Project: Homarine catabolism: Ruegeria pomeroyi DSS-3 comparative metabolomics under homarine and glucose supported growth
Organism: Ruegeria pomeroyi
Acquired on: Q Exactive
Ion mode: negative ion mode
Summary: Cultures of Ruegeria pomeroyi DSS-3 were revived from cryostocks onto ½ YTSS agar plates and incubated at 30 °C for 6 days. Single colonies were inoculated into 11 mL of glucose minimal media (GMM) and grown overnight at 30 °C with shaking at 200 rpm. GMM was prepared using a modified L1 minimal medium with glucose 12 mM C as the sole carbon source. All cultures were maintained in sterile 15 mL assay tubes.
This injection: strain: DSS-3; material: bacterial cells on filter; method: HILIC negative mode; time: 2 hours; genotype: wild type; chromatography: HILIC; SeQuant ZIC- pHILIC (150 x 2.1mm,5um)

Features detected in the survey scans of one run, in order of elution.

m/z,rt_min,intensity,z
162.0665,3.03,1.2e5,-
189.0775,3.03,1.2e5,-
198.0781,3.03,1.1e5,-
172.0621,3.03,1.1e5,-
149.0459,3.03,9.9e4,-
89.0133,3.03,8.7e4,-
148.0619,3.03,5.7e4,-
116.0342,3.03,5.7e4,-
158.0716,3.03,5.6e4,-
121.0509,3.05,3.2e5,-
133.0509,3.05,2.9e5,-
130.0400,3.05,2.8e5,-
136.0506,3.05,2.7e5,-
171.0669,3.05,2.5e5,-
159.0668,3.05,2.2e5,-
122.0349,3.05,2.1e5,-
147.0667,3.05,2.0e5,-
124.0505,3.05,1.8e5,-
95.0239,3.05,1.7e5,-
134.0713,3.05,1.5e5,-
173.0824,3.05,1.4e5,-
67.0289,3.05,1.2e5,-
162.0777,3.05,1.2e5,-
96.0555,3.05,1.1e5,-
136.9904,3.05,9.6e4,-
173.0459,3.05,7.8e4,-
119.0240,3.05,7.8e4,-
225.0891,3.05,7.6e4,-
160.0621,3.05,7.4e4,-
187.0618,3.05,6.1e4,-
140.0455,3.05,6.1e4,-
200.0937,3.05,5.9e4,-
183.0670,3.05,5.6e4,-
199.0735,3.05,4.9e4,-
203.0935,3.05,4.3e4,-
93.0446,3.05,3.6e4,-
68.0130,3.06,3.2e5,-
82.0286,3.06,2.9e5,-
163.0617,3.06,2.1e5,-
135.0666,3.06,1.3e5,-
93.0082,3.06,1.2e5,-
69.0082,3.06,1.2e5,-
146.0350,3.06,7.4e4,-
123.0666,3.06,6.8e4,-
76.9868,3.06,6.8e4,-
202.0729,3.06,6.3e4,-
184.0622,3.06,6.2e4,-
98.0348,3.06,5.8e4,-
226.9113,3.06,5.3e4,-
121.0032,3.06,4.1e4,-
108.0192,3.08,1.1e5,-
116.0243,3.08,1.0e5,-
128.0534,3.08,6.1e4,-
133.0397,3.08,5.4e4,-
265.1575,3.10,4.6e4,-
114.9343,3.10,3.8e4,-
233.0665,3.11,1.9e5,-
63.9995,3.11,7.0e4,-
80.0106,3.11,5.7e4,-
76.0109,3.11,5.3e4,-
215.0560,3.11,4.3e4,-
82.9597,3.11,3.9e4,-
135.9701,3.13,4.8e4,-
272.8835,3.13,4.8e4,-
71.0126,3.16,4.3e4,-
129.0296,3.16,3.7e4,-
152.0457,3.18,6.4e4,-
110.0236,3.18,3.5e4,-
170.9961,3.19,8.1e4,-
258.9212,3.19,6.6e4,-
206.1627,3.19,3.7e4,-
248.0800,3.21,5.8e4,-
140.9851,3.21,5.3e4,-
92.0323,3.22,3.7e4,-
61.0165,3.24,1.7e5,-
216.0887,3.25,5.2e4,-
66.0085,3.27,2.3e5,-
84.0191,3.27,7.0e4,-
160.0620,3.27,4.9e4,-
139.0503,3.27,4.8e4,-
157.0114,3.27,3.8e4,-
108.0192,3.29,1.4e5,-
90.0086,3.29,1.0e5,-
311.9018,3.29,5.5e4,-
160.0507,3.29,4.8e4,-
135.0554,3.29,4.8e4,-
121.0032,3.29,4.3e4,-
204.0887,3.29,3.9e4,-
122.0714,3.29,3.6e4,-
147.0667,3.30,2.0e5,-
135.0666,3.30,1.2e5,-
185.0825,3.30,7.5e4,-
174.0778,3.30,6.6e4,-
135.0303,3.30,5.1e4,-
134.9721,3.30,4.5e4,-
187.0618,3.32,5.7e4,-
184.0623,3.32,5.6e4,-
134.0588,3.32,3.7e4,-
214.0814,3.33,1.2e5,-
61.0259,3.33,4.4e4,-
61.0168,3.35,2.3e5,-
474.2858,3.35,4.2e4,-
123.9010,3.37,4.6e4,-
84.0272,3.37,4.1e4,-
161.0825,3.38,7.7e4,-
292.1921,3.38,7.3e4,-
250.1449,3.38,5.0e4,-
178.0265,3.40,5.3e4,-
195.9054,3.40,4.1e4,-
235.1212,3.41,1.5e5,-
174.9612,3.41,3.7e4,-
122.0237,3.43,1.0e5,-
105.0446,3.44,2.7e5,-
112.0393,3.44,2.3e5,-
169.0691,3.44,1.3e5,-
160.9717,3.44,9.1e4,-
332.0112,3.44,4.4e4,-
226.9052,3.46,4.4e4,-
112.9704,3.48,4.1e4,-
114.0549,3.51,8.3e4,-
87.0188,3.51,4.1e4,-
114.9346,3.52,4.7e4,-
61.0013,3.54,2.0e5,-
159.0484,3.54,9.5e4,-
61.0142,3.54,8.8e4,-
86.0599,3.54,7.8e4,-
115.0057,3.55,6.3e4,-
115.0026,3.55,4.4e4,-
127.0503,3.57,5.5e4,-
115.0290,3.57,4.1e4,-
226.9016,3.59,4.3e4,-
61.0164,3.60,1.4e5,-
160.0621,3.60,4.8e4,-
148.0619,3.60,3.6e4,-
84.9500,3.62,2.7e5,-
77.9684,3.62,1.4e5,-
150.9879,3.62,6.7e4,-
103.0389,3.62,6.2e4,-
117.0182,3.62,5.8e4,-
61.0168,3.63,2.0e5,-
474.2860,3.63,4.1e4,-
96.9837,3.65,1.6e5,-
194.0755,3.65,7.5e4,-
168.0659,3.67,1.3e5,-
206.1625,3.67,3.6e4,-
140.0094,3.68,5.8e4,-
168.9987,3.70,1.8e5,-
115.0389,3.70,1.2e5,-
155.0011,3.70,6.8e4,-
76.9868,3.70,6.6e4,-
164.0821,3.70,5.6e4,-
84.0192,3.70,5.6e4,-
135.0554,3.70,5.6e4,-
139.0504,3.70,5.4e4,-
98.0348,3.70,5.3e4,-
138.0299,3.70,5.1e4,-
174.0777,3.70,5.0e4,-
137.0458,3.70,4.2e4,-
84.0443,3.70,4.0e4,-
286.9120,3.71,4.6e4,-
274.0936,3.71,3.7e4,-
66.0085,3.73,1.6e5,-
104.0242,3.73,5.1e4,-
100.0028,3.73,4.4e4,-
151.0617,3.73,4.2e4,-
157.0862,3.73,3.9e4,-
87.0076,3.74,1.4e5,-
119.0240,3.74,3.6e4,-
171.1018,3.76,3.8e4,-
108.0385,3.78,6.6e4,-
85.0395,3.78,5.0e4,-
132.0193,3.78,3.7e4,-
203.0934,3.78,3.5e4,-
248.0800,3.79,5.1e4,-
173.9567,3.81,2.0e5,-
61.0166,3.81,1.4e5,-
265.1576,3.81,3.8e4,-
215.0921,3.82,5.5e4,-
146.0238,3.82,3.9e4,-
174.9540,3.84,1.5e5,-
72.9919,3.84,6.9e4,-
163.0756,3.86,1.3e5,-
76.0109,3.86,4.7e4,-
164.0458,3.86,4.3e4,-
155.9461,3.87,8.1e4,-
164.0345,3.87,4.9e4,-
115.0025,3.87,3.8e4,-
310.9022,3.90,1.9e5,-
211.0972,3.90,6.5e4,-
311.9018,3.90,4.4e4,-
61.0040,3.90,4.2e4,-
87.0188,3.90,3.6e4,-
72.0079,3.92,4.8e4,-
133.0510,3.94,2.0e5,-
160.0621,3.94,5.3e4,-
272.8833,3.94,5.0e4,-
98.0348,3.94,4.7e4,-
370.8689,3.94,4.7e4,-
151.0616,3.94,3.5e4,-
109.0509,3.97,4.4e4,-
